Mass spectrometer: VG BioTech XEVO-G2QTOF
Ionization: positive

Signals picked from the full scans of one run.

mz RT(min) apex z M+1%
158.120 11.56 2.0e2 - -
191.959 11.56 1.5e2 - -
591.409 11.56 1.3e2 - -
525.221 11.60 2.4e2 - -
589.431 11.60 1.5e2 - -
634.426 11.60 1.5e2 - -
640.545 11.60 1.3e2 - -
568.475 11.61 3.3e2 - -
546.376 11.61 2.5e2 - -
480.421 11.61 1.8e2 - -
524.360 11.61 1.5e2 - -
722.477 11.61 1.4e2 - -
459.321 11.61 1.4e2 - -
365.175 11.61 2.7e2 - -
369.198 11.61 2.0e2 - -
612.495 11.61 1.9e2 - -
347.187 11.61 1.6e2 - -
512.309 11.62 4.5e2 - -
898.588 11.62 4.0e2 - -
590.413 11.62 2.6e2 - -
231.102 11.62 2.6e2 - -
236.963 11.62 2.2e2 - -
634.444 11.62 1.9e2 - -
182.190 11.62 1.9e2 - -
349.165 11.62 1.4e2 - -
503.347 11.62 1.1e2 - -
381.169 11.63 2.0e2 - -
207.157 11.63 1.3e2 - -
335.199 11.64 4.6e2 - -
941.595 11.64 3.0e2 - -
234.960 11.64 1.8e2 - -
705.449 11.64 1.6e2 - -
635.441 11.64 1.4e2 - -
391.291 11.64 1.3e2 - -
415.190 11.64 1.2e2 - -
589.402 11.65 3.9e2 - -
136.021 11.65 3.0e2 - -
231.098 11.65 2.0e2 - -
187.128 11.65 1.8e2 - -
226.185 11.65 2.4e2 - -
512.799 11.65 2.2e2 - -
810.557 11.65 1.9e2 - -
114.092 11.65 1.7e2 - -
419.331 11.65 1.2e2 - -
457.277 11.66 3.7e2 - -
897.602 11.66 2.6e2 - -
363.153 11.66 2.2e2 - -
573.373 11.66 1.5e2 - -
385.195 11.66 1.3e2 - -
86.080 11.66 1.1e2 - -
124.086 11.67 4.9e2 - -
236.140 11.67 3.4e2 - -
420.319 11.67 1.9e2 - -
429.168 11.67 1.3e2 - -
612.516 11.67 1.3e2 - -
395.149 11.67 1.2e2 - -
337.217 11.67 1.2e2 - -
365.169 11.68 3.1e2 - -
897.579 11.68 2.5e2 - -
853.550 11.68 2.1e2 - -
369.172 11.68 1.2e2 - -
367.186 11.69 3.2e2 - -
235.177 11.69 2.2e2 - -
633.430 11.69 3.5e2 - -
202.180 11.69 3.5e2 - -
399.193 11.69 2.5e2 - -
226.178 11.69 2.4e2 - -
235.181 11.69 1.9e2 - -
365.184 11.69 1.7e2 - -
425.154 11.69 1.7e2 - -
375.219 11.69 1.3e2 - -
723.471 11.69 1.2e2 - -
728.186 11.69 1.2e2 - -
391.286 11.70 1.5e2 1 42
546.391 11.70 1.4e2 - -
143.125 11.73 1.8e2 - -
413.178 11.73 1.8e2 - -
383.185 11.73 1.4e2 - -
317.048 11.73 1.3e2 - -
151.095 11.73 1.3e2 - -
337.210 11.74 1.9e2 - -
458.279 11.74 1.6e2 1 27
525.214 11.74 1.3e2 - -
411.224 11.74 1.2e2 - -
349.180 11.75 4.5e2 - -
277.103 11.75 1.8e2 - -
142.098 11.75 1.8e2 - -
279.091 11.75 1.8e2 - -
129.068 11.75 1.3e2 - -
122.924 11.76 2.2e2 - -
200.160 11.76 1.2e2 - -
350.179 11.76 1.1e2 - -
225.168 11.76 4.1e2 - -
637.421 11.76 3.1e2 - -
349.167 11.76 2.7e2 - -
525.226 11.76 2.2e2 - -
353.209 11.77 3.8e2 - -
102.073 11.77 1.1e2 - -
100.078 11.78 1.5e2 - -
240.157 11.79 3.7e2 - -
351.192 11.79 4.8e2 - -
457.266 11.79 4.2e2 - -
354.406 11.79 2.2e2 - -
226.188 11.79 1.7e2 - -
369.205 11.79 1.3e2 - -
323.131 11.79 1.2e2 - -
565.142 11.80 1.7e2 - -
336.198 11.80 1.5e2 - -
381.173 11.80 1.5e2 - -
235.179 11.81 2.1e2 - -
200.164 11.81 1.6e2 - -
813.487 11.82 3.8e2 - -
399.194 11.82 1.6e2 - -
207.155 11.82 1.3e2 - -
379.147 11.82 1.2e2 - -
164.934 11.82 1.1e2 - -
114.093 11.82 1.1e2 - -
234.962 11.83 2.4e2 - -
471.296 11.83 1.7e2 - -
347.182 11.83 1.3e2 - -
129.063 11.83 1.2e2 - -
565.149 11.83 1.8e2 - -
409.177 11.83 1.6e2 - -
422.303 11.84 1.8e2 - -
241.163 11.84 1.2e2 - -
814.474 11.85 2.9e2 - -
548.830 11.85 2.5e2 - -
226.182 11.85 2.1e2 - -
111.023 11.85 1.5e2 - -
926.629 11.88 4.4e2 - -
516.358 11.88 3.7e2 - -
334.054 11.88 1.3e2 - -
171.149 11.89 4.4e2 - -
969.633 11.89 3.9e2 - -
1013.666 11.89 3.7e2 - -
236.142 11.89 2.6e2 - -
363.160 11.89 2.6e2 - -
813.508 11.89 2.2e2 - -
139.914 11.89 1.8e2 - -
182.191 11.89 1.8e2 - -
428.994 11.89 1.6e2 - -
242.280 11.89 1.3e2 - -
548.841 11.90 2.6e2 - -
882.607 11.90 2.3e2 - -
537.870 11.90 2.0e2 - -
415.190 11.90 1.4e2 - -
289.141 11.91 4.7e2 - -
549.329 11.91 3.6e2 - -
158.114 11.91 2.8e2 - -
927.631 11.91 2.1e2 - -
335.201 11.92 4.5e2 - -
969.661 11.92 3.1e2 1 83
187.129 11.92 1.8e2 - -
838.596 11.92 1.6e2 - -
206.887 11.92 1.4e2 - -
351.197 11.93 3.9e2 - -
365.173 11.93 3.3e2 - -
347.185 11.93 1.9e2 - -
277.101 11.93 1.6e2 - -
538.370 11.93 1.5e2 - -
429.252 11.93 1.2e2 - -
750.524 11.93 3.5e2 - -
225.165 11.93 2.7e2 - -
515.870 11.93 2.0e2 - -
321.143 11.93 1.5e2 - -
233.083 11.93 1.4e2 - -
772.614 11.93 1.4e2 - -
153.135 11.94 4.1e2 - -
570.344 11.94 3.2e2 1 42
354.409 11.94 3.1e2 - -
882.586 11.94 2.6e2 - -
706.502 11.95 1.6e2 - -
773.614 11.95 1.2e2 - -
338.333 11.96 3.2e2 - -
926.640 11.96 2.5e2 - -
1014.679 11.96 2.0e2 - -
1013.690 11.96 1.7e2 - -
728.590 11.96 1.4e2 - -
413.183 11.96 1.3e2 - -
353.213 11.96 2.5e2 - -
234.966 11.96 2.4e2 - -
233.078 11.96 2.3e2 - -
236.146 11.96 2.1e2 - -
235.134 11.96 1.6e2 - -
365.154 11.96 1.4e2 - -
200.161 11.96 1.4e2 - -
279.097 11.96 1.3e2 - -
441.253 11.96 1.3e2 - -
367.161 11.96 1.2e2 - -
493.841 11.97 2.5e2 - -
235.180 11.97 2.0e2 - -
121.065 11.97 1.7e2 - -
684.569 11.97 1.6e2 - -
482.296 11.97 1.4e2 - -
707.502 11.97 1.4e2 - -
277.107 11.97 1.2e2 - -
349.179 11.98 4.3e2 - -
882.608 11.98 2.7e2 - -
170.099 11.98 1.6e2 - -
525.236 11.98 1.6e2 - -
749.501 11.99 2.9e2 - -
794.561 11.99 2.3e2 - -
706.479 11.99 1.6e2 - -
552.476 11.99 1.4e2 - -
515.848 11.99 1.4e2 - -
596.511 12.01 2.1e2 - -
202.178 12.01 2.1e2 - -
158.150 12.01 1.2e2 - -
573.416 12.02 4.8e2 1 24
749.529 12.02 4.3e2 1 41
425.159 12.02 2.9e2 - -
429.244 12.02 2.2e2 - -
618.444 12.02 2.1e2 - -
640.543 12.02 2.1e2 - -
187.123 12.03 2.5e2 - -
363.153 12.03 2.2e2 - -
353.208 12.03 1.5e2 - -
129.067 12.03 1.2e2 - -
485.358 12.04 3.1e2 - -
838.582 12.04 2.1e2 - -
246.121 12.04 1.3e2 - -
368.195 12.04 1.3e2 - -
391.044 12.04 1.2e2 - -
335.197 12.04 4.1e2 1 34
142.097 12.04 2.0e2 - -
365.168 12.05 3.8e2 - -
251.186 12.05 1.7e2 - -
189.961 12.05 1.7e2 - -
111.023 12.05 1.5e2 - -
441.261 12.05 1.2e2 - -
415.182 12.05 1.1e2 - -
240.160 12.06 4.4e2 - -
289.144 12.06 4.4e2 - -
234.965 12.06 3.3e2 - -
573.404 12.06 3.0e2 - -
353.197 12.06 1.3e2 - -
441.333 12.07 3.0e2 - -
284.910 12.07 1.3e2 - -
122.928 12.07 1.1e2 - -
158.155 12.07 1.1e2 - -
466.343 12.08 4.5e2 - -
661.455 12.08 2.2e2 - -
472.430 12.08 1.7e2 - -
102.075 12.08 1.6e2 - -
200.163 12.08 1.6e2 - -
139.915 12.08 1.4e2 - -
236.145 12.09 2.1e2 - -
207.159 12.09 1.9e2 - -
467.326 12.09 1.5e2 - -
925.611 12.09 1.3e2 - -
185.116 12.10 1.6e2 - -
234.954 12.10 1.6e2 - -
275.123 12.10 1.4e2 - -
233.072 12.10 1.2e2 - -
367.189 12.11 4.8e2 - -
467.336 12.11 2.8e2 - -
353.215 12.11 1.7e2 - -
399.186 12.11 1.6e2 - -
472.441 12.11 1.5e2 - -
466.333 12.11 4.7e2 - -
353.202 12.11 1.9e2 - -
279.085 12.11 1.5e2 - -
399.201 12.11 1.4e2 - -
427.384 12.12 4.2e2 - -
235.183 12.12 1.9e2 - -
428.371 12.12 1.6e2 - -
365.154 12.13 1.5e2 - -
279.098 12.13 1.4e2 - -
525.222 12.13 1.3e2 - -
281.299 12.13 1.2e2 - -
351.190 12.16 4.7e2 - -
184.985 12.16 2.1e2 - -
233.080 12.16 1.9e2 - -
198.147 12.16 1.3e2 - -
226.174 12.17 1.4e2 - -
354.212 12.17 1.2e2 - -
391.291 12.17 1.1e2 - -
240.165 12.18 2.3e2 - -
347.179 12.18 1.5e2 - -
429.001 12.19 2.1e2 - -
202.183 12.19 1.9e2 - -
409.163 12.19 1.6e2 - -
337.210 12.19 1.9e2 - -
565.148 12.19 1.7e2 - -
187.123 12.19 1.6e2 - -
336.201 12.19 1.4e2 - -
397.163 12.19 1.2e2 - -
146.979 12.20 4.2e2 - -
353.208 12.20 3.3e2 - -
365.171 12.20 2.9e2 - -
251.182 12.20 1.9e2 - -
352.201 12.20 1.3e2 - -
363.159 12.21 2.6e2 - -
235.179 12.21 2.4e2 - -
122.925 12.21 1.8e2 - -
379.151 12.21 1.6e2 - -
158.118 12.21 1.6e2 - -
139.916 12.21 1.2e2 - -
234.960 12.21 2.5e2 - -
279.094 12.21 2.2e2 - -
381.156 12.21 1.7e2 - -
525.238 12.21 1.2e2 - -
100.076 12.22 2.9e2 - -
187.128 12.22 1.8e2 - -
422.302 12.22 1.5e2 - -
321.131 12.22 1.4e2 - -
338.347 12.23 2.3e2 - -
335.196 12.24 4.5e2 - -
112.084 12.24 2.4e2 - -
170.100 12.24 1.6e2 - -
226.174 12.24 1.4e2 - -
125.088 12.24 1.3e2 - -
191.959 12.24 1.3e2 - -
354.409 12.25 2.4e2 - -
353.203 12.25 1.5e2 - -
132.136 12.25 1.3e2 - -
281.249 12.27 1.7e2 - -
129.064 12.27 1.2e2 - -
369.200 12.30 2.1e2 - -
352.194 12.30 1.5e2 - -
441.258 12.30 1.5e2 - -
399.199 12.31 1.9e2 - -
525.217 12.31 1.8e2 - -
413.183 12.32 1.9e2 - -
187.124 12.32 1.7e2 - -
422.299 12.32 1.7e2 - -
112.087 12.32 3.3e2 - -
367.183 12.32 2.4e2 - -
231.096 12.32 2.3e2 - -
170.094 12.32 2.1e2 - -
336.196 12.32 1.8e2 - -
353.190 12.32 1.5e2 - -
225.166 12.33 2.8e2 - -
202.183 12.34 2.0e2 - -
349.171 12.35 2.7e2 - -
114.091 12.35 1.7e2 - -
338.335 12.35 1.2e2 - -
705.125 12.35 1.2e2 - -
112.016 12.35 1.9e2 - -
153.135 12.36 3.0e2 - -
235.176 12.36 1.3e2 - -
363.154 12.37 3.4e2 - -
281.294 12.37 1.1e2 - -
234.960 12.38 4.5e2 - -
191.958 12.38 2.0e2 - -
158.117 12.38 1.6e2 - -
425.151 12.39 3.1e2 - -
139.915 12.39 1.5e2 - -
353.211 12.40 3.0e2 - -
187.127 12.40 2.7e2 - -
179.063 12.40 1.2e2 - -
226.182 12.41 2.1e2 - -
399.195 12.41 1.6e2 - -
391.042 12.41 1.5e2 - -
255.158 12.41 1.4e2 - -
569.361 12.42 4.4e2 1 30
536.178 12.42 3.0e2 - -
367.192 12.42 2.6e2 - -
381.165 12.42 2.1e2 - -
561.097 12.42 1.6e2 - -
130.162 12.46 2.6e2 - -
354.412 12.46 1.8e2 - -
363.141 12.46 1.5e2 - -
146.985 12.47 2.8e2 - -
365.160 12.47 2.5e2 - -
537.152 12.47 1.6e2 - -
103.130 12.47 1.4e2 - -
337.218 12.47 1.3e2 - -
124.089 12.47 4.8e2 - -
112.084 12.47 1.9e2 - -
202.177 12.47 1.7e2 - -
189.958 12.47 1.5e2 - -
525.234 12.47 1.5e2 - -
226.185 12.49 1.9e2 - -
353.198 12.49 1.2e2 - -
560.085 12.50 1.4e2 - -
191.953 12.50 1.2e2 - -
365.168 12.50 3.8e2 - -
171.147 12.50 3.6e2 - -
536.169 12.50 3.2e2 - -
149.020 12.50 1.4e2 - -
537.176 12.51 2.8e2 - -
391.281 12.51 1.2e2 - -
225.169 12.52 3.2e2 - -
236.146 12.52 2.1e2 - -
275.123 12.52 2.1e2 - -
354.409 12.52 2.5e2 - -
279.093 12.52 1.7e2 - -
158.117 12.52 1.5e2 - -
409.163 12.52 1.5e2 - -
538.169 12.52 1.2e2 - -
367.188 12.53 4.1e2 - -
353.205 12.53 3.1e2 - -
207.159 12.53 1.9e2 - -
369.195 12.53 1.3e2 - -
367.181 12.54 2.7e2 - -
347.187 12.54 1.7e2 - -
289.139 12.55 4.7e2 - -
399.195 12.55 2.5e2 - -
189.051 12.55 1.5e2 - -
